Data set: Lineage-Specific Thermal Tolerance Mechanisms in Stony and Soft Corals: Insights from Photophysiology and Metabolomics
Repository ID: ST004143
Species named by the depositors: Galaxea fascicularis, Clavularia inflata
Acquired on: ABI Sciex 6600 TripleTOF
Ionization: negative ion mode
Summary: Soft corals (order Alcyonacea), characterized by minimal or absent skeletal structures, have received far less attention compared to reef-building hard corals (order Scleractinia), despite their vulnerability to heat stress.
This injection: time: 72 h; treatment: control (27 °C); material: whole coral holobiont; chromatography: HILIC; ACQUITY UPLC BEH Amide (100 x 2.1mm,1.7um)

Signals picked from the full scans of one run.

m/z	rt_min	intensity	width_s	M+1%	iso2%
640.326	0.99	2.1e6	7	-	-
350.024	0.99	1.7e6	6	-	-
209.051	0.99	1.0e6	3	-	-
229.002	1.00	6.7e6	8	-	-
125.024	1.00	4.1e6	18	-	-
325.104	1.00	3.8e6	5	-	-
363.254	1.00	3.5e6	10	-	-
998.559	1.00	2.0e6	18	-	-
277.181	1.00	2.0e6	3	-	-
385.260	1.00	1.7e6	5	-	-
509.184	1.00	1.7e6	5	-	-
507.186	1.00	1.6e6	4	-	-
588.412	1.01	9.3e6	3	36	-
113.024	1.01	8.9e6	14	-	-
375.291	1.01	7.5e6	3	29	-
289.181	1.01	2.9e6	6	-	-
267.197	1.01	2.7e6	6	-	-
558.402	1.01	2.2e6	4	-	-
431.257	1.01	2.1e6	7	-	-
215.076	1.01	2.1e6	5	-	-
265.181	1.01	2.0e6	6	-	-
233.042	1.01	1.1e6	3	-	-
242.013	1.01	1.0e6	4	-	-
255.233	1.02	5.0e6	9	-	-
435.252	1.02	3.7e6	6	31	-
231.088	1.02	3.1e6	6	-	-
572.417	1.02	2.8e6	7	-	-
195.103	1.02	2.5e6	7	-	-
783.619	1.02	2.4e6	5	-	-
305.176	1.02	2.0e6	6	-	-
337.240	1.02	1.9e6	4	-	-
226.987	1.02	1.8e6	7	-	-
496.158	1.02	1.6e6	4	-	-
454.373	1.02	1.3e6	7	-	-
911.498	1.02	1.3e6	7	-	-
251.165	1.02	1.2e6	4	-	-
126.056	1.02	1.2e6	5	-	-
111.020	1.02	1.2e6	5	-	-
281.249	1.03	4.4e6	9	-	-
129.019	1.03	4.2e6	5	-	-
71.014	1.03	3.2e6	20	-	-
885.483	1.03	2.7e6	6	86	-
199.061	1.03	2.7e6	5	-	-
251.052	1.03	2.3e6	5	-	-
265.148	1.03	2.2e6	3	-	-
249.150	1.03	1.9e6	4	-	-
264.088	1.03	1.7e6	8	-	-
171.049	1.03	1.5e6	5	-	-
92.014	1.03	1.5e6	3	-	-
136.040	1.03	1.4e6	4	-	-
137.036	1.03	1.3e6	3	-	-
134.000	1.05	6.9e6	77	-	-
248.080	1.05	6.2e6	10	-	-
480.381	1.05	5.8e6	19	-	-
997.556	1.05	3.6e6	16	-	-
188.399	1.05	3.4e6	9	-	-
167.035	1.05	2.9e6	6	-	-
447.325	1.05	2.8e6	6	-	-
591.342	1.05	2.7e6	5	-	-
82.041	1.05	2.3e6	15	-	-
318.216	1.05	2.3e6	7	-	-
379.285	1.05	2.2e6	3	-	-
445.272	1.05	2.1e6	11	-	-
139.040	1.05	1.8e6	4	-	-
283.264	1.05	1.7e6	5	-	-
189.006	1.05	1.6e6	5	-	-
165.990	1.05	1.5e6	6	-	-
103.015	1.06	1.3e7	11	-	-
462.299	1.06	4.4e6	6	-	-
592.362	1.06	3.0e6	7	-	-
331.192	1.06	2.5e6	6	-	-
171.067	1.06	2.1e6	5	-	-
104.025	1.06	1.6e6	22	-	-
94.030	1.06	1.5e6	3	-	-
100.004	1.06	1.5e6	7	-	-
950.670	1.07	9.5e6	6	56	-
138.056	1.07	9.1e6	9	-	-
129.056	1.07	9.0e6	6	-	-
91.030	1.07	7.7e6	11	-	-
435.203	1.07	6.5e6	6	-	-
408.243	1.07	4.7e6	5	-	-
578.346	1.07	4.1e6	9	-	-
837.483	1.07	3.7e6	7	78	-
295.228	1.07	3.1e6	5	-	-
334.211	1.07	2.9e6	13	-	-
212.003	1.07	2.6e6	14	-	-
95.025	1.07	2.2e6	14	-	-
594.239	1.07	2.2e6	5	-	-
115.004	1.07	2.2e6	3	-	-
461.340	1.07	2.1e6	5	-	-
157.015	1.07	1.7e6	8	-	-
161.011	1.07	1.4e6	11	-	-
190.051	1.07	1.4e6	5	-	-
595.344	1.08	1.1e7	8	-	-
106.041	1.08	7.6e6	11	-	-
194.046	1.08	5.8e6	14	-	-
339.218	1.08	5.0e6	5	-	-
139.938	1.08	3.1e6	14	-	-
140.986	1.08	2.0e6	11	-	-
192.030	1.08	1.6e6	6	-	-
112.999	1.08	1.5e6	7	-	-
603.342	1.09	5.2e6	7	-	-
106.005	1.09	4.8e6	84	-	-
453.370	1.09	4.0e6	19	-	-
324.039	1.09	3.6e6	6	-	-
315.197	1.09	3.3e6	13	-	-
138.020	1.09	2.9e6	19	-	-
136.943	1.09	2.9e6	11	-	-
95.014	1.09	2.6e6	10	-	-
839.496	1.09	2.6e6	9	-	-
221.057	1.09	2.3e6	14	-	-
241.072	1.09	2.2e6	5	-	-
88.004	1.09	2.2e6	5	-	-
811.562	1.10	1.3e7	7	55	20
152.996	1.10	1.3e7	9	-	-
347.259	1.10	1.2e7	5	31	-
205.000	1.10	1.0e7	74	-	-
78.959	1.10	7.6e6	4	-	-
150.056	1.10	6.4e6	13	-	-
227.165	1.10	5.6e6	6	-	-
120.009	1.10	4.6e6	13	-	-
633.353	1.10	4.3e6	4	-	-
552.283	1.10	4.2e6	5	-	-
140.035	1.10	3.7e6	46	-	-
253.093	1.10	3.6e6	7	-	-
105.046	1.10	3.5e6	13	-	-
151.051	1.10	2.6e6	7	-	-
576.331	1.10	2.5e6	7	-	-
208.000	1.10	2.5e6	75	-	-
208.062	1.10	2.2e6	26	-	-
169.015	1.10	1.7e6	9	-	-
150.023	1.11	8.2e6	9	-	-
524.189	1.11	7.3e6	11	-	-
797.547	1.11	5.8e6	5	-	-
915.561	1.11	4.5e6	5	49	-
177.029	1.11	3.0e6	7	-	-
148.052	1.11	2.6e6	11	-	-
556.273	1.11	2.0e6	11	-	-
158.047	1.11	1.7e6	11	-	-
833.544	1.12	9.8e6	7	55	-
550.315	1.12	9.3e6	9	38	-
124.004	1.12	8.4e6	7	-	-
101.321	1.12	8.3e6	7	-	-
261.062	1.12	4.7e6	8	-	-
291.197	1.12	4.1e6	11	-	-
819.529	1.12	3.9e6	9	-	-
195.051	1.12	3.8e6	7	-	-
209.118	1.12	3.8e6	5	-	-
101.318	1.12	3.7e6	6	-	-
248.582	1.12	3.2e6	7	-	-
165.067	1.12	2.9e6	14	-	-
101.571	1.12	2.6e6	3	-	-
161.995	1.12	2.5e6	47	-	-
367.115	1.12	2.3e6	11	-	-
102.010	1.12	2.2e6	33	-	-
401.245	1.12	2.1e6	6	-	-
275.202	1.13	5.3e6	12	-	-
771.518	1.13	5.1e6	9	40	-
121.004	1.13	3.7e6	74	-	-
421.272	1.13	3.5e6	11	-	-
463.319	1.13	3.4e6	7	-	-
610.336	1.13	3.1e6	5	-	-
757.503	1.13	3.1e6	11	-	-
136.015	1.13	3.0e6	7	-	-
783.530	1.13	2.7e6	5	-	-
322.105	1.13	2.6e6	7	-	-
109.942	1.13	2.3e6	16	-	-
435.288	1.14	1.2e7	9	-	-
280.083	1.14	4.7e6	12	-	-
220.062	1.14	3.2e6	11	-	-
815.496	1.14	3.0e6	9	-	-
169.087	1.14	2.6e6	5	-	-
109.041	1.14	1.9e6	6	-	-
96.960	1.14	1.5e6	6	-	-
580.326	1.16	7.6e6	8	44	-
813.483	1.16	4.0e6	9	-	-
307.192	1.17	8.6e6	11	23	-
491.187	1.17	6.4e6	7	-	-
100.999	1.17	6.2e6	17	-	-
75.009	1.17	4.7e6	14	-	-
160.033	1.17	3.8e6	9	-	-
351.254	1.17	3.0e6	3	-	-
269.212	1.17	2.7e6	5	-	-
125.996	1.17	2.7e6	13	-	-
151.999	1.17	2.4e6	9	-	-
110.000	1.17	2.4e6	90	-	-
177.041	1.17	1.6e6	9	-	-
229.181	1.17	1.6e6	5	-	-
981.720	1.17	1.5e6	7	-	-
145.015	1.17	1.4e6	7	-	-
276.197	1.17	1.3e6	4	-	-
591.305	1.18	1.0e7	9	-	-
767.487	1.18	8.5e6	14	-	-
116.025	1.18	7.9e6	104	-	-
124.040	1.18	5.1e6	34	-	-
510.173	1.18	5.0e6	11	-	-
578.311	1.18	4.4e6	7	-	-
566.311	1.18	4.3e6	7	43	-
79.030	1.18	4.2e6	17	-	-
135.020	1.18	4.1e6	14	-	-
